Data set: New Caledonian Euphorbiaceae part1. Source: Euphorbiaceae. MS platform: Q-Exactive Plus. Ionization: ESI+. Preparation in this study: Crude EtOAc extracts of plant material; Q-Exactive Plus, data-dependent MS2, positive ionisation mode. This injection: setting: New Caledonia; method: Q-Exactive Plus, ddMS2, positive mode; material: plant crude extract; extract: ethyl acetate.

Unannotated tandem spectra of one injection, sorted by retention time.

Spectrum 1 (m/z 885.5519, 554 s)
474.205	14
475.210	16
476.214	5
503.243	6
505.225	6
531.241	11
533.218	67
534.223	56
535.229	19
536.236	5
547.234	100
548.237	57
549.244	11
559.232	4
606.247	17
607.254	34
608.257	16
609.263	4

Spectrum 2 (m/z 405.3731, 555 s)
57.071	26
67.055	7
71.086	25
85.102	16
93.070	53
95.086	45
111.081	39
127.076	8
139.075	100
153.091	43
167.107	37
181.122	33
195.138	25
209.154	20
223.169	13
251.200	7
279.232	7
405.373	41

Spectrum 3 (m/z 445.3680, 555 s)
55.055	36
57.071	73
69.070	100
71.086	46
81.070	55
83.086	80
85.102	30
93.070	23
95.086	58
97.101	49
107.086	28
109.102	31
111.117	28
137.060	26
139.075	86
151.075	46
165.091	78
203.106	50

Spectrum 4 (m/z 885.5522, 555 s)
69.071	5
81.070	3
97.101	2
474.204	11
475.209	9
501.231	5
503.247	5
505.229	4
529.221	3
533.218	72
534.223	38
535.232	12
546.224	2
547.234	100
548.237	22
606.247	21
607.254	32
608.257	7

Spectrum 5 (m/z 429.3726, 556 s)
57.071	20
63.965	5
69.070	4
71.086	15
81.070	6
85.102	9
95.086	6
109.101	4
149.096	12
163.111	18
164.083	3
165.091	100
166.094	7
175.111	6
177.091	13
191.106	13
205.122	14
219.137	5

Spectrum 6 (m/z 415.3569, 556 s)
57.071	15
69.070	5
71.086	12
81.070	4
83.086	3
85.102	7
95.086	4
135.080	5
149.096	11
150.067	11
151.075	100
152.079	4
161.096	5
163.075	8
177.091	19
187.112	3
191.106	21
205.122	6

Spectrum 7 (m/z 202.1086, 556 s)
64.003	7
68.050	2
79.029	4
93.045	6
95.061	2
119.060	2
120.056	15
121.064	3
134.071	3
145.101	2
149.082	2
159.116	3
161.082	100
162.087	5
175.098	2
179.093	7
202.109	12

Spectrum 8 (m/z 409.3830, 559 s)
69.070	52
81.070	81
83.086	22
93.070	18
95.086	100
107.086	37
109.101	81
119.085	19
121.102	40
123.117	41
133.101	25
135.117	34
137.132	39
147.116	24
149.132	42
161.132	29
163.148	20
175.148	22

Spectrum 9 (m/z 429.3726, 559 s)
57.071	20
69.071	7
71.086	17
81.071	7
83.086	4
85.102	9
95.086	8
109.101	5
149.096	12
163.112	17
165.091	100
166.094	7
175.112	7
177.091	14
191.107	14
201.128	4
205.122	15
219.138	6

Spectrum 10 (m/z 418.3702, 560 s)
57.071	8
69.070	3
71.086	5
83.086	3
85.102	3
122.073	5
150.067	71
151.075	100
152.079	56
153.080	10
163.075	5
164.079	5
177.091	6
178.094	5
191.106	33
192.110	30
193.112	5
418.372	8

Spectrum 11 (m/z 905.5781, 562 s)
63.901	3
493.223	8
494.229	5
495.238	3
507.239	5
526.257	3
535.234	4
549.250	2
553.246	5
566.248	4
567.260	98
568.264	20
595.255	21
596.257	6
609.273	2
626.274	31
627.281	100
628.285	21

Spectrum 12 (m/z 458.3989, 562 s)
57.071	10
63.910	7
63.914	7
69.071	14
71.086	7
83.086	11
85.102	6
97.102	9
150.091	28
151.075	41
164.107	11
165.091	6
177.091	11
180.102	60
191.094	21
192.102	100
193.107	14
458.399	84

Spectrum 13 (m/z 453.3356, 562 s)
187.036	100
188.043	13
189.091	4
190.086	1
285.815	1
308.807	1
318.791	3
336.803	4
453.332	24

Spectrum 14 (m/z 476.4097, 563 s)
57.071	29
69.070	19
71.086	24
81.070	8
83.086	19
85.102	7
95.086	13
97.102	13
109.101	7
151.075	28
165.091	8
167.070	100
177.091	7
181.086	6
189.090	8
193.086	16
203.107	15
207.101	20

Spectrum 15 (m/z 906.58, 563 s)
493.224	6
494.228	7
495.236	3
507.241	6
508.244	3
535.234	3
553.243	3
554.249	2
566.252	3
567.261	93
568.264	54
569.267	6
595.256	17
596.259	12
626.273	22
627.281	100
628.284	57
629.287	7

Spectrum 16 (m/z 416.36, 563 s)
57.071	7
69.071	3
71.086	6
83.086	2
85.102	3
95.086	3
135.081	3
149.096	5
150.068	26
151.075	100
152.079	11
163.075	4
177.091	15
178.094	3
191.107	24
192.110	3
205.122	5
416.366	6

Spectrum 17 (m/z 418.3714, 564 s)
57.071	5
69.070	3
71.086	4
83.086	2
122.073	2
150.068	32
151.075	100
152.079	47
153.055	3
153.082	6
165.091	5
169.086	6
177.091	4
178.094	4
191.107	19
192.110	19
193.113	2
418.375	23

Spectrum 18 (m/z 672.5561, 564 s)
57.071	3
69.071	2
71.086	3
83.086	2
95.086	3
109.102	2
111.044	11
125.060	2
135.117	5
145.101	3
163.112	5
165.091	100
166.094	7
177.091	3
181.122	22
203.107	7
205.122	3
217.122	7

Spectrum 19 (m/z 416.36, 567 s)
57.071	7
63.966	3
69.071	3
71.086	5
85.102	3
95.086	3
135.080	3
149.096	5
150.068	36
151.075	100
152.079	11
163.075	5
164.083	3
177.091	13
191.107	31
192.110	3
205.123	4
416.365	9

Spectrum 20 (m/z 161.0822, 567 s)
67.030	6
68.050	14
79.030	29
80.037	14
93.045	29
95.061	5
96.045	6
105.070	10
107.061	6
119.060	7
119.086	9
120.056	72
121.064	57
133.064	3
133.101	7
134.071	23
138.066	6
161.082	100

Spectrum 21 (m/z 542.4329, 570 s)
57.034	4
165.091	8
187.075	100
188.079	9
189.091	4
201.091	11
202.098	10
203.106	13
258.125	21
259.133	30
260.138	3
276.137	6
277.143	29
278.147	3
317.174	4
453.373	28
454.375	4
542.436	11

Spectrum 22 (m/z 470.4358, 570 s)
69.070	24
71.050	12
81.070	24
84.081	17
85.065	27
93.070	13
95.086	35
107.086	21
109.101	34
121.101	22
123.117	19
133.101	12
135.117	21
149.133	31
161.132	11
163.148	11
196.170	18
470.436	100

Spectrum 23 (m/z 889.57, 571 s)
485.233	17
486.240	25
503.243	22
504.247	32
515.244	20
516.247	35
522.263	12
531.239	58
532.242	100
533.246	36
549.247	20
550.253	29
559.235	28
560.237	53
561.240	20
591.259	19
592.263	33
593.268	12

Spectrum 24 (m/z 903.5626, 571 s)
465.228	12
466.235	10
493.262	15
494.266	8
503.243	71
504.247	16
521.254	39
522.259	9
523.233	8
537.249	82
538.256	100
539.260	19
547.233	25
565.244	71
566.248	18
581.276	11
607.254	14
625.266	9

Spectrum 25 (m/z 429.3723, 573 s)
57.071	17
69.070	5
71.086	16
81.070	6
85.102	9
95.086	7
109.101	5
137.096	4
149.096	11
163.111	19
165.091	100
166.094	7
175.112	6
177.091	16
187.112	4
191.106	15
205.122	14
219.137	7

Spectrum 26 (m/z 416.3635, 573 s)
57.071	7
63.932	11
69.071	3
71.086	5
81.071	3
85.102	3
135.080	3
149.097	4
150.068	47
151.076	100
152.081	8
153.055	5
163.076	5
177.091	13
191.107	30
192.112	4
205.123	4
416.364	11

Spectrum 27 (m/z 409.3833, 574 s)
69.070	16
81.070	66
83.086	10
95.086	100
107.086	19
109.101	44
119.086	11
121.101	25
123.117	31
133.101	14
135.117	24
137.132	84
147.117	11
149.132	25
161.132	12
163.148	13
175.148	11
215.179	10

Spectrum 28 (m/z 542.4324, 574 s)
109.065	4
113.060	3
165.091	7
187.075	100
188.079	5
189.091	4
201.091	7
202.099	10
203.107	12
258.124	20
259.132	25
260.139	3
276.135	10
277.143	34
317.174	4
453.370	24
454.375	3
542.432	12

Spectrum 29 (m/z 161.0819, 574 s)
68.050	21
79.030	26
80.025	3
80.037	15
93.045	35
95.061	5
96.045	5
105.070	11
107.061	7
119.061	8
119.086	11
120.056	79
121.064	54
133.101	8
134.071	23
138.066	8
145.065	3
161.082	100

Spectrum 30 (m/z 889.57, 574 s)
485.233	18
486.238	27
503.242	22
504.247	30
515.243	19
516.248	30
531.239	54
532.242	100
533.246	33
549.248	19
550.252	24
559.233	28
560.236	55
561.240	18
591.259	14
592.263	28
593.265	11
610.273	14

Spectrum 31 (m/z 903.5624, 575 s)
465.227	13
466.234	10
493.265	13
494.269	11
503.244	72
504.248	19
521.255	39
523.233	9
537.249	96
538.257	100
539.260	18
547.234	28
548.239	9
565.244	77
566.248	19
581.276	11
607.252	17
625.262	11

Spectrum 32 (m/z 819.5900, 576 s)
63.919	23
63.923	34
67.085	3
74.097	3
105.936	3
106.964	4
165.091	4
187.036	64
288.789	4
327.738	4
369.316	3
637.516	4
655.542	100
656.547	30
670.509	5
671.536	47

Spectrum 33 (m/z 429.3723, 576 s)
57.071	20
69.070	4
71.086	16
81.070	6
83.086	3
85.102	9
95.086	7
109.101	4
149.096	12
163.111	16
165.091	100
166.094	7
175.111	6
177.091	15
187.111	4
191.106	14
205.122	14
219.138	6

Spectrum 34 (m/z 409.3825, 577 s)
57.070	10
63.926	11
69.070	15
81.070	65
83.086	11
93.070	13
95.086	100
107.086	19
109.101	42
121.101	25
123.117	30
133.101	10
135.117	24
137.132	78
147.117	13
149.132	19
161.133	11
163.148	13

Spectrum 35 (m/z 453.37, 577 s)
63.987	2
186.065	49
187.036	100
187.068	5
188.042	4
308.807	3
318.791	4
336.803	3
438.806	2
453.372	33

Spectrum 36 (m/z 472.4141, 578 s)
57.071	23
69.070	21
71.086	19
83.086	14
85.102	11
97.101	13
111.117	7
135.080	10
147.080	11
149.096	22
152.107	13
164.107	57
165.091	100
166.095	7
194.117	97
195.121	7
206.117	92
207.121	7

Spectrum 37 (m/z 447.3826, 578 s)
57.071	25
69.070	18
71.086	20
81.070	7
83.086	13
85.102	11
95.086	7
97.101	10
135.080	21
139.075	8
149.096	7
163.075	12
163.112	11
165.091	100
177.091	11
181.086	8
191.107	10
205.122	11

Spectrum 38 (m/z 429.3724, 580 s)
57.071	21
64.032	4
69.070	5
71.086	15
81.070	6
85.102	9
95.086	7
109.102	4
149.096	12
163.112	16
164.083	5
165.091	100
166.094	6
175.112	6
177.091	13
191.106	14
205.122	13
219.137	6

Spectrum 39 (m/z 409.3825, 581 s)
57.070	11
69.070	16
81.070	58
83.086	9
93.070	9
95.086	100
107.086	23
109.101	47
121.101	24
123.117	30
133.101	10
135.117	23
137.132	75
141.055	14
147.117	11
149.132	20
161.132	11
163.148	11

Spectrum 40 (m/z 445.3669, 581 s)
55.055	27
57.071	84
63.961	42
69.070	100
71.086	70
81.070	46
83.086	79
85.102	25
95.086	45
97.101	57
107.086	26
109.101	23
111.117	32
137.059	71
139.075	95
151.075	40
165.091	40
177.091	25

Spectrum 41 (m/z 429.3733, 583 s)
57.071	19
64.028	4
69.070	4
71.086	15
81.070	5
85.102	8
95.086	5
109.101	4
149.096	11
163.111	17
164.083	8
165.091	100
166.094	5
175.112	5
177.091	11
191.106	14
205.122	12
219.138	5

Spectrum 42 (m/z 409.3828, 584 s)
69.070	20
81.070	60
83.086	13
93.070	10
95.086	100
107.086	21
109.101	53
119.085	11
121.101	25
123.117	35
133.101	12
135.117	21
137.132	79
147.116	16
149.132	28
161.133	12
163.148	13
215.179	10

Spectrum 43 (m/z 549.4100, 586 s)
69.071	86
81.070	61
93.070	51
95.086	100
105.070	56
107.086	55
109.102	47
119.086	93
121.101	88
123.117	45
133.065	67
133.101	60
145.101	59
147.117	50
157.101	51
159.117	33
171.117	48
197.133	37

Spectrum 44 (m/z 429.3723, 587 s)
57.071	19
69.070	5
71.086	15
81.070	5
83.086	3
85.102	7
95.086	7
109.101	4
149.096	12
163.112	15
164.083	8
165.091	100
166.094	5
175.112	5
177.091	13
191.107	14
205.122	13
219.138	5

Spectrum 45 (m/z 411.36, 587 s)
55.055	26
57.071	22
69.070	41
71.086	14
81.070	61
83.086	100
93.070	12
95.086	37
97.065	44
97.102	20
107.086	15
109.065	39
109.101	20
121.101	12
135.116	16
137.132	16
149.132	10
411.361	57

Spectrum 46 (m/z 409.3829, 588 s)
69.070	19
81.070	54
83.086	12
93.070	13
95.086	100
107.086	28
109.101	56
119.086	11
121.101	29
123.117	29
133.101	13
135.117	24
137.132	70
147.117	14
149.132	23
161.132	13
191.179	12
203.179	13

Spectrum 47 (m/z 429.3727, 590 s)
57.071	17
63.897	3
69.070	4
71.086	13
81.070	5
85.102	7
95.086	6
109.101	3
149.096	10
163.112	15
164.083	9
165.091	100
166.094	5
175.112	6
177.091	12
191.106	12
205.122	13
219.138	4

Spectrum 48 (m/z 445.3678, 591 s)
57.070	56
63.965	20
69.070	79
71.086	48
81.070	45
83.086	58
85.101	22
93.070	25
95.086	46
97.101	44
107.086	29
109.101	30
111.117	21
137.060	26
139.075	100
151.075	25
165.054	24
165.091	33

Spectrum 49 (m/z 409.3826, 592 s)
64.029	16
64.032	17
69.070	27
81.070	54
83.086	17
95.086	100
107.086	34
109.101	70
121.101	43
123.117	41
133.101	19
135.117	34
137.132	62
147.117	15
149.132	33
161.132	16
163.148	19
175.147	16

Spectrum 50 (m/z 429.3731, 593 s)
57.071	17
63.981	5
69.071	4
71.086	14
81.070	5
85.102	7
95.086	5
109.101	4
149.096	11
163.112	15
164.083	8
165.091	100
166.094	5
175.112	5
177.091	13
191.107	12
205.122	12
219.138	5

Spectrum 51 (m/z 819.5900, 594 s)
59.061	1
67.055	2
69.070	4
74.097	2
81.070	6
93.070	2
95.086	2
107.086	1
109.102	2
119.085	2
123.117	1
147.116	1
187.037	39
188.040	2
631.485	1
655.543	100
656.546	29
671.531	1

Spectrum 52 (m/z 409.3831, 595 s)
69.070	21
81.070	59
83.086	13
95.086	100
107.086	24
109.101	60
119.085	13
121.101	30
123.117	35
135.117	21
137.132	60
147.117	16
149.132	22
161.133	14
163.148	17
175.148	11
203.179	11
229.195	10

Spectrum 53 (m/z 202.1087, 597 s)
68.050	3
79.030	5
81.070	1
93.045	5
95.061	1
95.086	3
119.060	3
120.056	16
121.064	5
134.071	4
145.101	4
159.117	3
161.082	100
162.086	4
175.098	2
179.093	7
202.109	12

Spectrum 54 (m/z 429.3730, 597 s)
57.071	18
69.070	4
71.086	14
81.070	5
85.102	7
95.086	6
109.102	4
149.096	10
163.112	16
164.083	9
165.091	100
166.094	5
175.112	5
177.091	12
187.112	3
191.107	12
205.122	14
219.138	6

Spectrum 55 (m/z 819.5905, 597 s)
67.055	3
74.097	4
81.070	4
93.070	2
95.086	4
105.070	3
107.086	5
109.102	4
110.072	3
121.101	2
151.868	3
187.037	54
527.989	2
637.533	3
655.543	100
656.547	33
671.537	3
819.579	16

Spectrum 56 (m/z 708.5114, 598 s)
57.071	5
81.070	1
327.078	1
383.141	12
384.144	2
439.203	47
440.206	13
441.209	1
495.266	100
496.269	31
497.272	4
551.329	12
552.330	4

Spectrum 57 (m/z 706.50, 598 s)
57.071	5
383.140	11
439.203	50
440.206	6
495.266	100
496.270	15
551.328	10
552.332	2

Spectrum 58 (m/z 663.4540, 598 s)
57.071	14
95.086	1
147.117	2
307.110	1
327.076	9
363.172	1
383.140	44
384.144	5
439.203	100
440.206	12
495.266	95
496.269	15
551.328	3
663.460	3

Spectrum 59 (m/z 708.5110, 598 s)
57.071	7
327.075	2
383.141	15
384.143	4
439.203	50
440.207	21
441.210	3
495.266	100
496.269	52
497.271	9
551.327	12
552.332	7
553.333	1

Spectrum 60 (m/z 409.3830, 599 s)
69.070	18
81.070	53
83.086	12
95.086	100
107.086	20
109.101	73
111.117	15
121.101	30
123.117	37
133.101	14
135.117	23
137.132	48
149.133	20
161.132	13
163.148	17
175.148	14
203.179	12
409.383	14

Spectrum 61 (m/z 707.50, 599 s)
57.071	7
327.077	2
383.141	13
384.144	2
439.203	53
440.207	13
495.266	100
496.270	29
497.273	2
551.329	12
552.331	4

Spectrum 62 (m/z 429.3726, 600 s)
57.071	17
69.071	4
71.086	14
81.070	5
85.102	6
95.086	6
109.102	4
149.096	10
163.112	14
164.083	7
165.091	100
166.094	5
175.112	4
177.091	13
187.112	4
191.107	12
205.122	14
219.138	5

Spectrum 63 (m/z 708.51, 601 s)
57.071	5
63.967	4
327.079	1
383.142	10
384.145	3
439.204	48
440.208	12
441.212	2
495.267	100
496.270	29
497.274	5
551.331	12
552.333	3

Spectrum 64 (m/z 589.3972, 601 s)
57.071	5
231.099	7
233.075	6
245.154	8
247.181	5
250.101	11
289.137	17
306.164	20
307.168	2
309.084	5
365.146	6
421.210	31
422.214	4
477.273	45
478.276	8
533.335	31
534.340	6
589.398	100

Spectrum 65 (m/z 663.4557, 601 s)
57.071	14
74.097	5
81.070	3
93.071	1
95.086	2
107.086	2
121.102	1
123.117	1
147.117	3
327.079	9
383.141	44
384.143	4
439.204	100
440.208	13
495.267	90
496.270	16
551.327	3
663.461	9

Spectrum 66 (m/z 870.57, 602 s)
459.218	14
460.226	6
461.234	3
491.246	2
492.253	3
505.221	2
519.240	7
520.246	2
531.241	3
532.247	3
533.256	100
560.242	2
561.251	1
565.285	2
577.247	3
591.261	2
592.269	34
593.277	99

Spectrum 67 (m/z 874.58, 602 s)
459.219	6
460.223	12
461.227	14
462.234	7
492.250	3
493.255	4
494.257	3
520.243	4
521.247	4
533.256	30
534.259	87
535.262	80
536.265	18
592.269	6
593.275	42
594.279	100
595.283	96
596.286	26

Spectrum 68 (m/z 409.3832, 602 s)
69.071	19
81.070	53
95.086	100
107.086	23
109.101	78
121.101	34
123.117	37
133.101	17
135.117	26
137.133	59
147.117	15
149.132	32
163.148	18
177.164	15
191.180	15
203.180	15
271.242	15
409.383	16

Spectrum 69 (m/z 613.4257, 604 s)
55.055	51
69.070	45
81.070	71
93.070	96
95.086	100
105.070	67
107.086	90
109.101	69
119.086	100
121.101	83
133.101	50
135.117	37
145.101	64
147.117	36
157.101	45
159.117	37
333.204	44
334.207	46

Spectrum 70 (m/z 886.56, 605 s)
475.211	29
477.226	13
485.234	13
503.245	62
515.246	21
521.261	30
531.239	75
535.233	21
536.242	12
547.234	39
548.240	34
549.250	100
550.257	18
559.235	44
591.261	49
607.256	14
608.262	36
609.271	75

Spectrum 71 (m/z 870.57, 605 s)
459.218	15
460.224	6
461.232	3
491.245	2
492.252	4
505.218	2
519.239	7
520.245	2
531.240	4
532.246	4
533.255	100
560.241	2
561.249	1
565.283	2
577.245	3
591.260	2
592.268	34
593.276	98

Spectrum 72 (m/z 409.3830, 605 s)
69.070	19
81.070	43
95.086	100
107.086	25
109.102	62
111.117	15
121.101	35
123.117	35
135.117	27
137.133	56
147.117	16
149.133	32
161.133	16
163.148	17
177.164	14
203.180	16
231.211	17
271.242	16

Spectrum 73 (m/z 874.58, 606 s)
459.219	5
460.222	13
461.226	13
462.233	8
463.239	3
493.255	5
494.258	3
520.242	4
521.246	5
533.255	29
534.258	87
535.261	83
536.265	18
592.270	6
593.274	40
594.278	100
595.282	97
596.285	25

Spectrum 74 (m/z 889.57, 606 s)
476.214	30
503.244	41
504.249	63
516.248	27
522.263	30
531.240	47
532.243	78
533.247	29
549.249	65
550.254	100
551.258	47
559.234	25
560.238	52
591.261	24
592.264	54
609.270	50
610.274	77
611.279	29
